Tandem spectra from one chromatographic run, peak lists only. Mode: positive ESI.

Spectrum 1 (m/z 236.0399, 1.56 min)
116.049	250
134.059	244
144.045	332
148.039	92
162.056	999
163.058	89
174.022	150
184.007	121
192.037	102
202.017	292
206.011	148
219.965	85
220.027	155
224.024	113

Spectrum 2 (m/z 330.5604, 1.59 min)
144.044	90
162.055	999
163.058	104
200.002	59
202.017	143
206.012	71
220.028	128
224.024	74
238.038	94
246.007	223
254.033	72
256.050	58
264.018	246
282.029	215

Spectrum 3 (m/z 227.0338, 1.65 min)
116.049	303
134.061	162
144.045	280
162.056	999
163.058	83
174.022	133
184.007	112
192.034	90
200.002	116
202.017	156
206.012	175
218.012	101
220.029	169
224.022	122

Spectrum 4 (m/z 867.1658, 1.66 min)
246.007	33
264.017	51
282.028	69
453.060	999
454.063	269
455.063	42
471.071	270
472.073	63

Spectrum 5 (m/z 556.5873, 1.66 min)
162.055	999
163.058	253
190.049	328
208.060	218
230.041	144
246.008	138
264.016	389
273.023	888
282.028	337
359.037	153
439.067	184
463.001	268
509.018	225
527.014	150

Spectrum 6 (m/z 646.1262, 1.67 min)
208.056	60
365.073	56
383.084	71
385.125	62
393.064	276
411.076	627
412.079	96
437.081	478
438.084	99
439.071	999
440.073	280
457.082	285
458.080	102
475.087	83

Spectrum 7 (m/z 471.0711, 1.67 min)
162.057	292
219.967	330
230.042	336
264.019	436
282.027	295
351.044	285
353.058	410
377.021	381
379.038	488
381.051	281
397.050	999
399.058	369
423.027	366
425.035	278

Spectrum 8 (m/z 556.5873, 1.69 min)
162.055	999
163.055	224
190.051	328
191.053	188
208.061	314
246.008	427
264.017	373
273.022	866
274.029	179
282.029	431
359.038	224
453.055	179
509.015	224
527.028	195

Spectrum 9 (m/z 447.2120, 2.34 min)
102.059	72
103.062	63
119.051	109
129.103	100
145.030	333
177.054	999
178.055	80
222.141	92
223.069	67
229.121	65
264.022	75
295.092	66
316.156	87
411.470	65

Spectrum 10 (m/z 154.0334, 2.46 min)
57.072	80
80.876	87
95.042	104
96.939	87
101.036	97
116.934	115
117.057	167
128.049	999
129.050	92
130.064	241
134.940	89
145.049	127
146.060	602
147.061	136

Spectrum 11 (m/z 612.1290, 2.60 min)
146.059	97
209.097	61
230.013	389
230.045	66
231.017	64
248.024	867
249.028	145
266.033	847
421.070	999
421.172	75
422.073	284
423.073	82
439.080	247
440.085	106

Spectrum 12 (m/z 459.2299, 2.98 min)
120.079	407
129.103	201
136.077	314
137.074	185
139.054	248
164.046	181
187.144	306
213.084	224
215.139	208
229.156	196
267.105	216
324.159	188
364.153	239
459.224	999

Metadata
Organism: Mus musculus
Instrument: maXis
Treatment: 3SL in drinking water
Treatment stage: Pre-treatment
Material: feces
Time: d1 before treatment
Method: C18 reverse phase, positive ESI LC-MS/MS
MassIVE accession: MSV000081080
